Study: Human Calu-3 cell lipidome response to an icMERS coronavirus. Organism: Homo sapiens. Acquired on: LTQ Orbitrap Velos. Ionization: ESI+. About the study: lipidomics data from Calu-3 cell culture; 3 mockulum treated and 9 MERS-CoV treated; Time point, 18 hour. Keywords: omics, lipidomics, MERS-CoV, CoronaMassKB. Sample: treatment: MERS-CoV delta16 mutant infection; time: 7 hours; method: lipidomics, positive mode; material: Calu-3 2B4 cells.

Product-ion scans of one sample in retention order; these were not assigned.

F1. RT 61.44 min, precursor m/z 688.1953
Peak m/z | RelativeIntensity %
149.0445 | 29
221.0838 | 40
223.0801 | 34
341.0168 | 32
342.0173 | 38
343.0145 | 100
344.0151 | 42
345.0121 | 37
357.0669 | 57
359.0606 | 26
361.0250 | 55
362.0249 | 25
431.0849 | 34
433.0837 | 26

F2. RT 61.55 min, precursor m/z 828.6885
Peak m/z | RelativeIntensity %
183.9948 | 7
442.3848 | 8
629.6646 | 5
666.7673 | 30
687.6595 | 15
705.7065 | 9
785.6593 | 100

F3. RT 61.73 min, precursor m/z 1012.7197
Peak m/z | RelativeIntensity %
850.6713 | 16
851.6758 | 7
1012.7233 | 100

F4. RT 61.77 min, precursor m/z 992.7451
Peak m/z | RelativeIntensity %
623.9048 | 10
635.6789 | 16
650.8371 | 16
659.7100 | 10
697.0455 | 13
798.7153 | 12
810.8094 | 23
923.4772 | 12
932.7656 | 36
933.6925 | 16
961.8087 | 9
975.0668 | 100
975.8184 | 44
976.8079 | 10

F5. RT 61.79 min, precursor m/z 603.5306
Peak m/z | RelativeIntensity %
93.0693 | 12
95.0850 | 65
97.1006 | 38
107.0851 | 15
109.1008 | 47
111.1164 | 19
121.1008 | 47
123.1164 | 20
135.1165 | 49
149.1321 | 25
247.2413 | 20
264.2680 | 15
265.2523 | 42
603.5260 | 100

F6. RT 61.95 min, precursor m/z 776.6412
Peak m/z | RelativeIntensity %
184.0236 | 100
185.0034 | 20
652.7350 | 22

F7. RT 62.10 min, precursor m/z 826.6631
Peak m/z | RelativeIntensity %
183.9812 | 60
627.6136 | 13
684.9227 | 8
685.7102 | 100
725.6180 | 4
767.7213 | 5

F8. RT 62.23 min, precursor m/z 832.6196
Peak m/z | RelativeIntensity %
359.2903 | 14
387.2994 | 9
420.4363 | 5
446.3881 | 38
472.4114 | 10
474.4220 | 100
814.6862 | 17

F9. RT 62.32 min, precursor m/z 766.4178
Peak m/z | RelativeIntensity %
120.9657 | 13
146.9814 | 19
164.0079 | 21
184.0727 | 100
279.2678 | 5
294.3144 | 10
295.3177 | 6
322.3450 | 7
323.3480 | 6
603.5784 | 5
625.5629 | 4
668.4731 | 20
707.4964 | 12
723.5280 | 18

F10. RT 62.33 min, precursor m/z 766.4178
Peak m/z | RelativeIntensity %
183.9485 | 18
406.2455 | 6
428.3358 | 5
619.7394 | 5
625.5949 | 31
641.7060 | 9
668.5127 | 30
707.5286 | 82
723.5692 | 100
748.7313 | 8
749.6777 | 5

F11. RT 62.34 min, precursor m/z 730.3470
Peak m/z | RelativeIntensity %
184.0728 | 8
294.3150 | 7
339.2886 | 100
367.3193 | 21
392.2919 | 17
730.3498 | 60

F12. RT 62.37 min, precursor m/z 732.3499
Peak m/z | RelativeIntensity %
183.9988 | 100
340.3784 | 7
364.3509 | 5
392.2610 | 19
393.3297 | 25
394.3274 | 14
591.6420 | 61
713.7657 | 6
714.7815 | 18

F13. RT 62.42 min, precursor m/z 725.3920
Peak m/z | RelativeIntensity %
333.3378 | 28
339.9796 | 22
351.3234 | 100
707.5690 | 9
708.4130 | 37

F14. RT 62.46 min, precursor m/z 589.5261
Peak m/z | RelativeIntensity %
279.2892 | 4
307.3033 | 17
435.4548 | 4
501.4698 | 5
515.4955 | 5
527.6434 | 4
529.6565 | 9
531.6177 | 12
533.6363 | 4
545.8577 | 5
553.6313 | 8
571.5684 | 100
572.5275 | 13

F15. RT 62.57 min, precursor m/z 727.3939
Peak m/z | RelativeIntensity %
340.1180 | 15
342.1160 | 19
351.3838 | 100
352.3971 | 33
364.4371 | 21
365.3792 | 23
552.6540 | 15
667.6414 | 27
668.6408 | 68
669.6865 | 13
683.7271 | 20
709.1221 | 21
709.7979 | 59
710.5268 | 71

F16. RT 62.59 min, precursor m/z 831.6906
Peak m/z | RelativeIntensity %
183.9833 | 100
669.7285 | 14
690.6632 | 5
787.6381 | 5
788.6251 | 36
813.7647 | 34

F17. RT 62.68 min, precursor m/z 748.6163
Peak m/z | RelativeIntensity %
184.0306 | 100
364.3040 | 6
607.6885 | 7

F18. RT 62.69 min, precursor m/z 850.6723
Peak m/z | RelativeIntensity %
184.0729 | 83
850.6711 | 100

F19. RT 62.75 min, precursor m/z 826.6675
Peak m/z | RelativeIntensity %
184.0261 | 100
185.0027 | 16
629.6758 | 33
643.7084 | 6
666.8198 | 5
686.7576 | 5
687.7189 | 35
769.7610 | 9
770.8038 | 4
785.6504 | 32
810.8342 | 30
811.7264 | 4

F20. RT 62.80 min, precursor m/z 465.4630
Peak m/z | RelativeIntensity %
111.1161 | 86
125.0937 | 76
149.1120 | 87
163.1628 | 80
167.1675 | 74
177.1632 | 75
181.1530 | 77
195.2087 | 88
209.2351 | 75
223.2445 | 85
251.2866 | 83
279.3408 | 82
307.3685 | 82
447.4868 | 100

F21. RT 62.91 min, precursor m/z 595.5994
Peak m/z | RelativeIntensity %
309.3261 | 11
310.3087 | 59
311.3124 | 100
312.3159 | 40
327.3362 | 6
328.3394 | 11
329.3425 | 5

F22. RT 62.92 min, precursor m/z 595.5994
Peak m/z | RelativeIntensity %
310.3729 | 100
311.2874 | 33
327.3814 | 22
328.3549 | 30
329.3484 | 5
576.6579 | 14
577.6635 | 6

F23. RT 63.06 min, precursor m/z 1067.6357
Peak m/z | RelativeIntensity %
787.3290 | 14
843.3909 | 74
844.3947 | 5
899.4537 | 96
900.4569 | 7
955.5156 | 100
956.5163 | 7
1011.5780 | 21

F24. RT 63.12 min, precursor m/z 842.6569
Peak m/z | RelativeIntensity %
183.9778 | 100
657.7668 | 10
783.6449 | 9
784.6472 | 6
787.4193 | 65
824.8386 | 5

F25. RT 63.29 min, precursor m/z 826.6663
Peak m/z | RelativeIntensity %
184.0288 | 100
221.9758 | 7
627.6581 | 33
685.7352 | 96
725.6354 | 11
766.7081 | 20
767.7540 | 61

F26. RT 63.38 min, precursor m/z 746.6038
Peak m/z | RelativeIntensity %
183.9949 | 100
605.6094 | 56
703.4960 | 5
728.7617 | 4

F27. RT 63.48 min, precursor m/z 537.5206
Peak m/z | RelativeIntensity %
99.0294 | 11
113.0213 | 8
127.0084 | 13
140.9978 | 18
155.0340 | 22
169.0869 | 18
183.0952 | 9
225.1698 | 28
239.1559 | 17
263.2055 | 28
281.2037 | 100
297.2156 | 39
519.5139 | 24
520.2271 | 11

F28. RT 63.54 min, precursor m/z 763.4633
Peak m/z | RelativeIntensity %
183.9974 | 46
281.0569 | 8
283.0073 | 16
284.0179 | 9
321.9897 | 24
389.4063 | 46
407.4235 | 100
506.1831 | 14
507.1954 | 11
508.1611 | 10
621.7077 | 32
622.6816 | 19
665.6558 | 14
746.2412 | 30

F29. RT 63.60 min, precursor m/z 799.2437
Peak m/z | RelativeIntensity %
184.0288 | 77
591.7598 | 7
615.7804 | 7
657.6866 | 23
658.7859 | 10
675.3766 | 7
697.6269 | 5
738.8739 | 19
739.7163 | 100
740.7704 | 21
755.6494 | 15
756.7058 | 6
780.8938 | 18
781.9296 | 20

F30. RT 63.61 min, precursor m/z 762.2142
Peak m/z | RelativeIntensity %
149.0444 | 10
184.0727 | 100
185.0763 | 14
221.0837 | 6
281.0503 | 9
282.0508 | 6
283.0471 | 11
299.0612 | 5
301.0580 | 6
343.0145 | 9
357.0667 | 5
361.0248 | 5
417.0337 | 6

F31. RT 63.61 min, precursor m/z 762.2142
Peak m/z | RelativeIntensity %
184.0245 | 57
281.0807 | 32
282.0630 | 23
283.0825 | 49
284.0418 | 16
285.0750 | 13
431.1548 | 30
432.1622 | 19
433.1636 | 20
505.2005 | 51
506.1877 | 33
507.1675 | 57
620.7200 | 100
621.7130 | 21

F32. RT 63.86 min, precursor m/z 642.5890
Peak m/z | RelativeIntensity %
264.2688 | 84
276.2700 | 41
292.2990 | 46
311.2953 | 50
312.2930 | 50
324.7403 | 43
365.0970 | 49
369.2957 | 57
396.9210 | 42
399.3979 | 60
455.4589 | 53
552.4520 | 41
624.6105 | 100
633.7372 | 41

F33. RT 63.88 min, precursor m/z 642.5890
Peak m/z | RelativeIntensity %
341.3394 | 24
342.4007 | 15
355.3755 | 12
369.3549 | 10
383.3040 | 11
397.3493 | 10
455.6665 | 9
537.5649 | 12
583.5219 | 11
584.5514 | 15
606.7968 | 9
607.6804 | 33
624.6447 | 100
625.6680 | 76

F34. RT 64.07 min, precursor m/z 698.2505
Peak m/z | RelativeIntensity %
147.0651 | 16
149.0445 | 38
207.0317 | 25
221.0838 | 100
225.0422 | 51
239.0944 | 25
281.0502 | 42
295.1024 | 33
299.0605 | 22
311.2932 | 9
312.2971 | 8
355.0690 | 9
369.1206 | 13
679.6786 | 6

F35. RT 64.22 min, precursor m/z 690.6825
Peak m/z | RelativeIntensity %
184.0098 | 27
265.1647 | 12
453.2823 | 10
496.6529 | 99
549.6987 | 12
565.4327 | 72
579.5023 | 37
630.6400 | 15
631.6469 | 9
632.7399 | 67
654.8310 | 10
671.8584 | 17
672.8170 | 100
673.7238 | 30

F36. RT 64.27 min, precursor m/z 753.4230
Peak m/z | RelativeIntensity %
339.9967 | 21
361.3812 | 39
379.3572 | 100
735.7029 | 7
736.4410 | 22

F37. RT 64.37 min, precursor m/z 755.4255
Peak m/z | RelativeIntensity %
340.0496 | 22
341.0714 | 13
342.1267 | 18
361.4062 | 25
362.4442 | 15
379.4001 | 100
380.4388 | 38
737.3926 | 11
738.4093 | 59

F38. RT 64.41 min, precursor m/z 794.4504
Peak m/z | RelativeIntensity %
183.9506 | 25
647.7180 | 6
653.6503 | 22
669.7803 | 9
670.6849 | 6
734.6810 | 10
735.5839 | 100
751.6022 | 65
775.7488 | 5
776.7737 | 8

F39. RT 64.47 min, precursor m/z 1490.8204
Peak m/z | RelativeIntensity %
597.2668 | 21
832.7115 | 19
873.5096 | 100
874.5968 | 81
876.4813 | 36
885.5308 | 23
899.6123 | 68
900.5647 | 60
1210.7371 | 39
1236.7069 | 36
1413.3856 | 20
1430.2990 | 44
1472.3558 | 25
1473.4373 | 21

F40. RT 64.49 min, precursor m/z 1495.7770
Peak m/z | RelativeIntensity %
599.5338 | 23
623.6151 | 12
680.9614 | 9
873.5807 | 68
874.4657 | 11
875.6809 | 45
879.7202 | 10
891.7017 | 10
895.7322 | 20
896.7574 | 18
897.5466 | 100
905.7700 | 10
1433.7881 | 11
1477.4705 | 14

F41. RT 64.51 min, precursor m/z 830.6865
Peak m/z | RelativeIntensity %
183.9688 | 100
184.9708 | 22
185.9446 | 7
689.6972 | 19
771.6010 | 6
787.6218 | 10
812.8103 | 7

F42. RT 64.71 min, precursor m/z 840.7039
Peak m/z | RelativeIntensity %
146.9814 | 15
184.0727 | 17
280.2989 | 4
292.2988 | 23
293.3025 | 25
294.3055 | 7
656.6291 | 15
657.6328 | 72
659.6507 | 4
660.6544 | 14
780.6199 | 14
781.6253 | 100
840.6980 | 22

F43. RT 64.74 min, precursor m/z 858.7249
Peak m/z | RelativeIntensity %
183.9740 | 17
474.3837 | 26
496.4913 | 8
659.8145 | 10
673.6991 | 16
717.7053 | 17
735.7225 | 7
771.5634 | 9
798.8189 | 10
799.7548 | 10
815.6766 | 100
816.6854 | 10
840.3331 | 6
840.9703 | 30

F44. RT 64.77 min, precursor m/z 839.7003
Peak m/z | RelativeIntensity %
146.9815 | 24
264.2680 | 11
265.2713 | 6
280.2992 | 10
281.3025 | 5
292.2991 | 45
293.3026 | 30
310.3098 | 4
634.6485 | 7
656.6298 | 100
659.6511 | 11
661.6682 | 5
780.6211 | 69
839.6932 | 6

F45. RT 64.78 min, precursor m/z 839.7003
Peak m/z | RelativeIntensity %
658.7785 | 12
659.7434 | 29
676.7484 | 4
677.7506 | 12
779.9395 | 8
780.7007 | 100

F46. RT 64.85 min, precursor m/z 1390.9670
Peak m/z | RelativeIntensity %
686.6527 | 24
727.6588 | 50
728.6833 | 57
808.7743 | 26
810.7310 | 29
824.9314 | 31
852.8910 | 25
937.5825 | 29
938.6761 | 100
1111.9949 | 25
1219.1448 | 29
1348.0612 | 27
1372.3805 | 79
1373.2343 | 94

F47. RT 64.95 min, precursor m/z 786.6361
Peak m/z | RelativeIntensity %
184.0365 | 9
364.3213 | 19
367.4301 | 5
392.3726 | 100
395.4286 | 32
420.4064 | 21
423.4655 | 9
474.4568 | 36
645.7327 | 6
768.7967 | 21

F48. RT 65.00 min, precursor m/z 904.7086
Peak m/z | RelativeIntensity %
183.9486 | 100
520.3912 | 4
592.5661 | 12
711.0952 | 7
721.7567 | 6
763.6946 | 8
822.6492 | 9
843.6793 | 7
844.6595 | 29
845.6106 | 18
846.6400 | 8
886.1927 | 10
886.9393 | 14
887.7288 | 14

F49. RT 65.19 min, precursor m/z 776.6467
Peak m/z | RelativeIntensity %
183.9953 | 100
184.9646 | 4
392.2935 | 8
577.5758 | 5
591.6179 | 8

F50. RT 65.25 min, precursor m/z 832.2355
Peak m/z | RelativeIntensity %
149.0445 | 26
184.0728 | 15
221.0839 | 47
225.0423 | 14
239.0945 | 12
266.9983 | 12
281.0503 | 49
285.0090 | 16
299.0607 | 27
341.0168 | 27
355.0688 | 100
359.0274 | 16
400.9832 | 12
415.0356 | 23

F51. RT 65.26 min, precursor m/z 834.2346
Peak m/z | RelativeIntensity %
147.0652 | 20
149.0445 | 42
164.0079 | 24
221.0838 | 66
281.0504 | 59
282.0507 | 20
283.0475 | 22
285.0092 | 22
299.0605 | 34
341.0171 | 24
355.0688 | 100
356.0693 | 43
357.0666 | 66
417.0323 | 19

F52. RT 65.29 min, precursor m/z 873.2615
Peak m/z | RelativeIntensity %
183.9961 | 59
184.9691 | 20
599.5054 | 100
619.3072 | 8
687.7197 | 48
771.5742 | 13
812.7794 | 15
813.7043 | 75
814.6729 | 39
829.7158 | 13
830.7453 | 12
854.8621 | 54
855.7402 | 39
856.6367 | 9

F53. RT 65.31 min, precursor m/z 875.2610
Peak m/z | RelativeIntensity %
120.9661 | 9
146.9814 | 72
164.0078 | 17
184.0730 | 100
274.9688 | 50
601.5181 | 37
669.6200 | 12
670.6186 | 10
691.5987 | 70
692.6030 | 31
733.6094 | 28
734.6129 | 15
815.5923 | 98
816.5925 | 52

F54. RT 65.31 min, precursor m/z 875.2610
Peak m/z | RelativeIntensity %
601.6343 | 21
689.7679 | 13
690.7507 | 11
733.7133 | 9
734.7779 | 6
815.6797 | 100
816.7280 | 49
831.6965 | 10
832.6750 | 6
856.8167 | 7
857.8221 | 6

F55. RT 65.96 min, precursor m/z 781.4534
Peak m/z | RelativeIntensity %
340.0044 | 20
389.4315 | 43
406.8441 | 10
407.4798 | 100
656.7283 | 4
763.1169 | 4
764.3674 | 23

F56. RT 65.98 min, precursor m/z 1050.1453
Peak m/z | RelativeIntensity %
268.2996 | 13
269.3028 | 9
296.3308 | 12
297.3339 | 10
507.5685 | 7
524.5756 | 53
525.5784 | 100
526.5814 | 52
527.5850 | 5

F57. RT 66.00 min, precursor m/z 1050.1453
Peak m/z | RelativeIntensity %
525.0350 | 100
525.7952 | 95
526.5876 | 39

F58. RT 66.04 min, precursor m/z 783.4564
Peak m/z | RelativeIntensity %
184.0263 | 5
340.0357 | 23
341.0139 | 11
342.0950 | 20
389.4473 | 49
391.4485 | 47
406.0923 | 4
407.4314 | 100
408.4821 | 65
599.6874 | 8
600.6191 | 7
723.5607 | 34
724.5949 | 28
766.2952 | 56

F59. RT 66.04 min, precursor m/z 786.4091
Peak m/z | RelativeIntensity %
184.0728 | 100
339.2885 | 10
395.3510 | 21
786.4131 | 13

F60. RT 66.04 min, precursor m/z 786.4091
Peak m/z | RelativeIntensity %
184.0274 | 55
339.3490 | 11
364.3530 | 10
390.4450 | 5
392.3823 | 100
395.4265 | 32
420.4200 | 17
448.4795 | 64
474.4248 | 15
645.8057 | 5
726.7907 | 4
767.9505 | 10
768.8297 | 33

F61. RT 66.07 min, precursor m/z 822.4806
Peak m/z | RelativeIntensity %
183.9727 | 100
462.4105 | 5
549.4806 | 5
681.5692 | 11
724.6271 | 6
762.7985 | 5
763.6468 | 74
779.6390 | 30
803.8721 | 6
804.7739 | 11
805.7177 | 5

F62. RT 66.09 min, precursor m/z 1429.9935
Peak m/z | RelativeIntensity %
575.6865 | 31
576.6960 | 40
854.6938 | 19
904.8412 | 68
905.8741 | 54
906.9634 | 100
1354.3777 | 19
1368.2194 | 17
1387.4031 | 22
1392.3324 | 22
1394.4401 | 37
1411.3307 | 22
1412.1859 | 36
1413.4137 | 47

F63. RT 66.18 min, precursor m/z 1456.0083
Peak m/z | RelativeIntensity %
601.6923 | 59
602.7012 | 100
603.7759 | 54
849.8221 | 33
852.6323 | 50
853.5961 | 35
854.6295 | 52
876.7383 | 35
879.5889 | 50
880.7231 | 47
1396.1641 | 59
1436.6488 | 29
1437.7700 | 46
1438.3821 | 30

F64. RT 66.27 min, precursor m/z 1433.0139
Peak m/z | RelativeIntensity %
576.6774 | 59
809.4653 | 38
834.6854 | 39
845.6849 | 49
850.6838 | 46
854.6321 | 41
857.3185 | 58
858.7021 | 59
859.6688 | 49
1347.6405 | 54
1388.8820 | 39
1414.7405 | 99
1415.3843 | 100
1421.2368 | 37

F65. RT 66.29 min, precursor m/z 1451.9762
Peak m/z | RelativeIntensity %
575.5945 | 28
576.5714 | 29
601.5829 | 26
602.6082 | 30
603.6199 | 13
847.5725 | 12
848.5701 | 15
849.5795 | 75
850.5537 | 84
851.5260 | 27
875.5814 | 75
876.5886 | 100
877.5682 | 44
878.5658 | 16

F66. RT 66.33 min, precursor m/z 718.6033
Peak m/z | RelativeIntensity %
184.0728 | 100
524.5746 | 17

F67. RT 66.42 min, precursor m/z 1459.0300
Peak m/z | RelativeIntensity %
575.6343 | 24
839.6921 | 40
853.6005 | 69
857.6819 | 45
867.6549 | 86
870.8809 | 28
871.6659 | 100
875.6401 | 42
881.7018 | 24
883.6207 | 23
885.6123 | 89
899.6941 | 27
1440.5900 | 26
1441.3469 | 35

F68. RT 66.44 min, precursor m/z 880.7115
Peak m/z | RelativeIntensity %
184.0207 | 100
185.0974 | 4
623.6543 | 5
624.6714 | 6
739.7941 | 96
820.8221 | 15
821.7734 | 36
862.2186 | 6
862.9901 | 10

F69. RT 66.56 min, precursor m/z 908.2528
Peak m/z | RelativeIntensity %
149.0445 | 7
184.0729 | 100
185.0766 | 12
221.0840 | 11
225.0426 | 5
281.0506 | 7
341.0170 | 9
342.0179 | 4
343.0152 | 5
355.0689 | 9
356.0699 | 5
357.0667 | 5
359.0278 | 5

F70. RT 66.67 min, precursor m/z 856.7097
Peak m/z | RelativeIntensity %
184.0278 | 100
715.7836 | 19
838.9662 | 6

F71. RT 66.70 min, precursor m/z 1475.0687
Peak m/z | RelativeIntensity %
853.5786 | 48
854.5531 | 48
871.5660 | 83
872.5850 | 80
873.5674 | 33
874.5681 | 33
876.5743 | 13
880.5656 | 14
881.5807 | 54
882.5632 | 55
897.5887 | 16
898.6588 | 21
899.5814 | 86
900.6044 | 100

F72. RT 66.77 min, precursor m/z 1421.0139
Peak m/z | RelativeIntensity %
574.7302 | 17
828.6085 | 38
845.5460 | 43
847.8184 | 26
871.6987 | 20
872.7155 | 16
873.8262 | 33
1195.2957 | 18
1294.9598 | 18
1361.3278 | 38
1384.9984 | 30
1402.4050 | 54
1403.4652 | 100
1404.3092 | 16

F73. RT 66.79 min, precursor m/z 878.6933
Peak m/z | RelativeIntensity %
184.0268 | 12
604.6541 | 14
818.8598 | 7
819.7817 | 100

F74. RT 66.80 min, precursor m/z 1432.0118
Peak m/z | RelativeIntensity %
561.6423 | 28
576.6585 | 62
603.7203 | 28
684.0277 | 25
843.5714 | 37
851.7225 | 32
857.5599 | 28
858.4611 | 27
929.0287 | 26
1302.2549 | 34
1372.4210 | 64
1395.6252 | 29
1413.6904 | 45
1414.4690 | 100

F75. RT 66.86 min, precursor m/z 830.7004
Peak m/z | RelativeIntensity %
183.9906 | 92
689.7518 | 100

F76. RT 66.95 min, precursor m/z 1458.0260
Peak m/z | RelativeIntensity %
601.6652 | 71
602.6629 | 32
603.6128 | 45
604.7043 | 56
839.5586 | 32
853.5675 | 37
857.6693 | 59
875.5406 | 61
879.4164 | 100
883.5677 | 37
897.5375 | 61
1397.2631 | 34
1439.8718 | 67
1440.6708 | 49

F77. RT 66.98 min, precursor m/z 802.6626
Peak m/z | RelativeIntensity %
183.9801 | 100
661.7062 | 16
783.8420 | 5
784.8629 | 10

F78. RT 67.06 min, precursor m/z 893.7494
Peak m/z | RelativeIntensity %
95.9776 | 4
124.9700 | 5
124.9994 | 9
132.9111 | 4
146.9814 | 13
184.0729 | 100
215.1101 | 5
340.9684 | 5
637.4417 | 4

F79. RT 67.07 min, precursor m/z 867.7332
Peak m/z | RelativeIntensity %
146.9814 | 35
164.0078 | 6
184.0728 | 96
185.0762 | 8
207.9979 | 7
662.6828 | 6
683.6478 | 7
684.6604 | 100
726.6379 | 4
808.6515 | 64

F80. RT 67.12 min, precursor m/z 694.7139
Peak m/z | RelativeIntensity %
309.3629 | 10
339.4055 | 7
341.3728 | 5
410.4545 | 5
631.8354 | 23
634.4948 | 12
636.7858 | 67
658.7881 | 8
659.7205 | 11
662.7505 | 7
675.7363 | 11
676.7753 | 100
677.7556 | 44
686.1272 | 6

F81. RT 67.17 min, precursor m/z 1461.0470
Peak m/z | RelativeIntensity %
854.5598 | 41
857.6395 | 43
859.6570 | 49
860.6593 | 25
868.5767 | 32
871.5708 | 100
872.5574 | 28
879.9741 | 25
880.7197 | 25
885.6542 | 90
886.5847 | 26
899.6261 | 25
1443.3127 | 67
1444.3733 | 23

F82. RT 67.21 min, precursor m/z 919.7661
Peak m/z | RelativeIntensity %
146.9817 | 11
184.0728 | 100
185.0759 | 6
550.5895 | 10
639.1412 | 15
736.6399 | 5
737.6403 | 6
832.5829 | 5

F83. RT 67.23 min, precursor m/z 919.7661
Peak m/z | RelativeIntensity %
550.7244 | 40
639.3217 | 18
647.6980 | 19
663.7025 | 20
736.6385 | 21
831.9086 | 30
832.7798 | 29
837.8074 | 21
859.7199 | 89
860.6946 | 60
861.7775 | 32
900.9401 | 35
901.9967 | 100
902.8779 | 29

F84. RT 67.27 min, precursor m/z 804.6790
Peak m/z | RelativeIntensity %
183.9913 | 100
184.9438 | 5
605.6833 | 27
786.8495 | 5

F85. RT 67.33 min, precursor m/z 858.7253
Peak m/z | RelativeIntensity %
183.9618 | 100
184.9772 | 21
185.9833 | 6
281.0976 | 4
601.5493 | 10
602.5434 | 4
717.7342 | 25
840.8511 | 10

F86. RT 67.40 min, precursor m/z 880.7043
Peak m/z | RelativeIntensity %
183.9715 | 47
580.5518 | 4
581.5268 | 6
604.6291 | 8
605.6255 | 12
739.7150 | 4
819.6996 | 7
820.7134 | 100
821.7162 | 59
837.6609 | 5
862.8381 | 4

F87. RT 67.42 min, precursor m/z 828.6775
Peak m/z | RelativeIntensity %
184.0168 | 100
629.6387 | 4
687.7326 | 8
768.7868 | 5
769.7273 | 22
810.7038 | 15
811.7091 | 5

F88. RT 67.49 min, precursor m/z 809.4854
Peak m/z | RelativeIntensity %
339.9903 | 16
417.4484 | 52
434.4939 | 4
435.4666 | 100
792.5157 | 11

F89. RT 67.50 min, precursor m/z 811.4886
Peak m/z | RelativeIntensity %
340.0379 | 24
341.0508 | 12
341.9719 | 9
417.4491 | 47
435.4861 | 97
436.4956 | 100
437.4754 | 78
627.5450 | 11
751.6489 | 46
752.5988 | 30
767.6703 | 11
792.6621 | 11
793.6169 | 27
794.5927 | 31

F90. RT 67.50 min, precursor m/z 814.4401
Peak m/z | RelativeIntensity %
184.0728 | 100
339.2886 | 55
367.3206 | 5
392.2910 | 4
395.3506 | 11
423.3821 | 29
425.3970 | 5
451.4139 | 7
476.3846 | 9
814.4437 | 51

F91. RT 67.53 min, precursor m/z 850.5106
Peak m/z | RelativeIntensity %
146.9814 | 25
184.0727 | 100
274.9682 | 6
400.9956 | 5
645.6169 | 13
667.5971 | 10
791.5886 | 34
